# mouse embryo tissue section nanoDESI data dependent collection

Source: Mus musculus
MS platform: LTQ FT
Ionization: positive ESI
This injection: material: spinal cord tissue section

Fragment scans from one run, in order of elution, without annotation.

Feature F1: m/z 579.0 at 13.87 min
# ProductMz	Relative
179.2	6
291.5	6
301.2	100
375.4	5
445.2	11
474.6	6
517.4	18
519.2	12
524.0	8
532.5	7

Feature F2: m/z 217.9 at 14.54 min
# ProductMz	Relative
84.5	21
85.2	100
112.1	22
129.3	22
143.4	27
144.3	66
146.1	20
158.3	40
159.2	63
200.3	36

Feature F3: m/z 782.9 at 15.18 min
# ProductMz	Relative
577.5	5
599.4	26
600.4	10
722.1	6
723.4	100
724.3	35

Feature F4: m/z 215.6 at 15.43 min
# ProductMz	Relative
84.2	32
127.2	38
128.4	7
129.3	26
141.3	100
141.9	6
156.3	7
186.4	7
198.2	18
199.1	2

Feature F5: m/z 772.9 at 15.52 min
# ProductMz	Relative
588.5	2
589.3	3
711.4	3
712.6	46
713.5	100
714.4	25

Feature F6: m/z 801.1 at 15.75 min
# ProductMz	Relative
616.4	5
617.4	4
739.5	12
740.4	100
741.4	67
742.4	18

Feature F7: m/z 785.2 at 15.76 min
# ProductMz	Relative
578.4	3
579.5	2
599.4	4
600.5	18
601.5	12
602.5	4
724.4	100
725.4	83
726.5	24

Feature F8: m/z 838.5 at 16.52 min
# ProductMz	Relative
726.4	8
754.4	15
755.6	20
756.6	100
769.6	9
770.6	10
778.0	8
778.8	9
779.9	16
781.6	12

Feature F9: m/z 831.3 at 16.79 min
# ProductMz	Relative
613.2	31
629.4	31
688.5	21
756.5	83
757.6	29
769.8	42
770.8	61
771.6	69
772.5	100
773.5	44

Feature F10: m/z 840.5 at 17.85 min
# ProductMz	Relative
728.3	41
756.5	31
757.5	84
758.5	23
771.4	26
772.5	84
780.3	27
781.4	100
782.5	79
783.6	21

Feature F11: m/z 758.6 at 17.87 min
# ProductMz	Relative
552.5	3
573.4	3
574.4	19
575.5	5
698.3	100
699.4	28
700.3	4

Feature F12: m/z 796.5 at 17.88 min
# ProductMz	Relative
541.5	2
613.3	16
614.5	5
664.8	2
684.4	2
728.6	15
736.1	5
737.3	100
738.4	14

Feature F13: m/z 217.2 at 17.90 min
# ProductMz	Relative
84.3	70
85.2	43
127.2	60
128.1	86
129.3	32
141.2	49
142.2	100
144.3	60
172.3	29
199.4	84

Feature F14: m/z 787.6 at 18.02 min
# ProductMz	Relative
603.4	7
604.4	6
727.4	100
728.4	40
729.4	13

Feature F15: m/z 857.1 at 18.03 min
# ProductMz	Relative
744.4	38
769.4	25
772.4	28
773.5	69
782.6	64
783.6	25
796.6	26
797.5	55
798.5	100
799.5	29

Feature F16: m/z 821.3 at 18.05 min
# ProductMz	Relative
538.3	3
637.4	10
638.5	4
738.8	3
752.7	3
759.7	6
760.7	17
761.4	100
762.4	39
779.6	4

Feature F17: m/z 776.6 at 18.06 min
# ProductMz	Relative
529.5	17
593.5	23
608.7	13
630.4	17
643.2	13
648.0	12
715.9	43
716.6	100
717.4	41
718.6	23

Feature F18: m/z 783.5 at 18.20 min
# ProductMz	Relative
577.5	3
599.5	25
600.4	9
723.4	100
724.4	34
725.5	7

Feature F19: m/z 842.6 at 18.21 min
# ProductMz	Relative
729.5	19
744.8	12
757.6	18
768.5	13
773.5	29
774.4	16
781.6	17
782.6	89
783.6	100
784.5	43

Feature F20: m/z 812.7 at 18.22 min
# ProductMz	Relative
628.5	15
629.4	15
630.5	6
728.7	8
729.5	9
744.4	11
751.8	13
752.5	50
753.4	100
754.4	51

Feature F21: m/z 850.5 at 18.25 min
# ProductMz	Relative
751.0	9
763.6	9
767.7	10
768.4	19
773.5	12
782.5	100
788.8	11
789.8	26
790.5	52
791.4	44

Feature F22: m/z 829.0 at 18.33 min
# ProductMz	Relative
644.5	8
645.5	20
646.6	8
745.5	11
754.6	16
755.3	9
767.7	19
768.4	87
769.4	100
770.4	51

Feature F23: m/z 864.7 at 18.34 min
# ProductMz	Relative
736.9	8
752.8	7
754.8	6
780.8	6
782.5	100
783.6	32
796.6	12
804.5	29
805.4	43
806.5	26

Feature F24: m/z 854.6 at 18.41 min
# ProductMz	Relative
742.6	13
756.5	39
757.4	12
770.6	35
771.6	50
772.5	100
793.8	19
794.6	34
795.5	44
796.5	20

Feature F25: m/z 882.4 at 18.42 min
# ProductMz	Relative
754.5	22
770.3	91
783.5	19
797.8	17
798.5	100
799.5	57
800.5	40
821.2	35
822.4	26
823.4	26

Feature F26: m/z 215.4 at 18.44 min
# ProductMz	Relative
84.2	94
96.2	3
112.2	5
127.1	87
129.1	46
141.2	100
142.2	3
146.3	3
198.2	49
199.3	2

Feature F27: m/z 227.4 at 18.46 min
# ProductMz	Relative
82.3	6
84.3	62
96.2	4
127.2	99
139.2	100
141.2	21
143.2	50
144.2	5
155.2	15
210.3	6

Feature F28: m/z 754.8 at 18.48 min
# ProductMz	Relative
549.4	3
571.4	26
572.5	8
695.3	100
696.4	24

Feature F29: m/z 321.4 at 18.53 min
# ProductMz	Relative
101.2	12
139.8	18
160.3	75
162.5	10
184.2	9
189.3	19
202.3	25
203.2	100
204.1	50
276.1	17

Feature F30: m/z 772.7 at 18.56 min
# ProductMz	Relative
588.5	7
589.4	6
711.5	8
712.4	59
713.4	100
714.4	12

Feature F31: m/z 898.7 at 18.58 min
# ProductMz	Relative
756.4	27
757.6	32
770.4	100
772.6	27
786.5	45
799.6	43
814.4	27
815.5	29
838.7	29
839.5	33

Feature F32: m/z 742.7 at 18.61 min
# ProductMz	Relative
558.4	2
559.3	11
616.6	2
617.5	8
618.8	4
682.4	32
683.4	100
684.5	17

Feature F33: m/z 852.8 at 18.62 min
# ProductMz	Relative
754.5	43
756.5	24
769.5	30
770.5	100
771.5	28
783.5	66
784.7	29
792.3	80
793.4	84
794.4	24

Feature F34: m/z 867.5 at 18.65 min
# ProductMz	Relative
754.5	83
755.6	54
756.5	41
782.4	25
783.6	40
784.5	43
798.4	100
799.5	29
806.6	32
807.5	40

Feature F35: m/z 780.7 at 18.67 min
# ProductMz	Relative
597.5	29
598.5	11
657.5	4
706.8	3
719.8	4
721.3	100
722.4	31
736.4	2

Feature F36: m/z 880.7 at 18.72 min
# ProductMz	Relative
697.5	11
768.6	18
782.6	18
796.6	12
797.9	29
798.5	100
812.5	19
820.3	59
821.4	84
822.5	33

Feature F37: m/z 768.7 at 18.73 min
# ProductMz	Relative
584.9	4
585.5	9
586.6	4
643.5	11
644.5	3
645.4	4
707.8	3
708.7	19
709.4	100
710.4	27

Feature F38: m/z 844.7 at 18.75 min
# ProductMz	Relative
560.2	13
660.5	9
661.5	13
757.5	17
758.5	7
770.5	24
783.5	17
784.5	100
785.4	96
786.4	39

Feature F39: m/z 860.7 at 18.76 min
# ProductMz	Relative
576.3	15
677.4	16
773.4	29
786.5	25
799.3	15
800.3	100
801.4	89
802.5	33
841.4	15
842.5	15

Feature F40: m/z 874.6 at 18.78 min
# ProductMz	Relative
728.6	35
756.5	31
786.5	27
787.4	21
798.6	52
799.5	62
800.5	39
814.2	92
815.4	100
816.5	26

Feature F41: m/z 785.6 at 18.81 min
# ProductMz	Relative
601.3	16
602.4	8
603.4	8
725.4	100
726.5	37
727.4	53

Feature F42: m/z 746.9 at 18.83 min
# ProductMz	Relative
463.3	3
562.4	5
621.6	7
622.5	2
685.6	19
686.4	100
687.4	46
688.5	9

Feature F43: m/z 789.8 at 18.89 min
# ProductMz	Relative
605.3	13
606.4	3
665.5	2
728.3	7
729.4	100
730.4	33
731.4	13

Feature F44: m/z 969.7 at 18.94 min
# ProductMz	Relative
798.5	100
799.5	75
800.4	26
814.6	24
840.7	35
841.5	26
908.7	37
909.8	61
910.8	22
926.0	22

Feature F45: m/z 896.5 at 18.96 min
# ProductMz	Relative
756.6	29
783.6	34
784.5	59
798.5	100
813.5	34
814.4	74
835.7	56
836.7	88
837.5	93
838.5	48

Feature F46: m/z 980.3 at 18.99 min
# ProductMz	Relative
319.0	60
715.5	81
798.5	96
814.4	57
815.5	100
816.5	64
867.4	57
918.7	70
919.7	88
920.9	64

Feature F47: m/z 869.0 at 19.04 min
# ProductMz	Relative
755.7	16
756.5	87
757.5	41
770.5	32
786.6	23
799.4	35
800.5	22
808.5	41
809.5	100
810.5	40

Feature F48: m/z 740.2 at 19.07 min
# ProductMz	Relative
387.8	2
415.1	3
557.5	4
615.5	100
616.6	39
680.3	11
681.3	24

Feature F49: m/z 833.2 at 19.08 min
# ProductMz	Relative
648.4	11
649.4	8
756.5	8
757.6	10
758.6	4
771.5	19
772.5	100
773.4	85
774.4	26
815.6	5

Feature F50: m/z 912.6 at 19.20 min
# ProductMz	Relative
770.4	46
784.3	35
798.5	83
799.5	89
800.5	80
814.5	35
851.4	100
852.4	67
853.4	83
854.4	42

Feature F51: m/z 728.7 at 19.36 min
# ProductMz	Relative
523.3	4
524.5	3
545.4	18
546.6	8
603.3	12
604.4	3
605.5	3
668.5	13
669.4	100
670.4	36

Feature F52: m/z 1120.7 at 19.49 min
# ProductMz	Relative
991.2	55
1007.7	57
1046.0	47
1046.9	57
1059.9	66
1060.7	84
1061.6	100
1073.6	44
1101.7	47
1102.6	55

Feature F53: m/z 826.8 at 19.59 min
# ProductMz	Relative
643.5	17
644.6	10
744.5	5
766.6	22
767.4	100
768.4	41
808.9	2

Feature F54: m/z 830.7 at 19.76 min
# ProductMz	Relative
646.4	9
647.4	15
648.5	6
756.5	5
769.6	11
770.5	67
771.4	100
772.4	38
773.6	4

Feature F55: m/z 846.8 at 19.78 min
# ProductMz	Relative
662.6	8
663.6	11
664.7	5
771.6	5
772.5	5
785.9	20
786.6	100
787.5	77
788.5	38
827.6	7

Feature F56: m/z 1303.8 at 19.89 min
# ProductMz	Relative
1213.4	37
1241.8	52
1242.7	100
1243.8	75
1244.6	65
1245.6	43
1257.7	37
1284.1	38
1285.0	44
1286.5	45
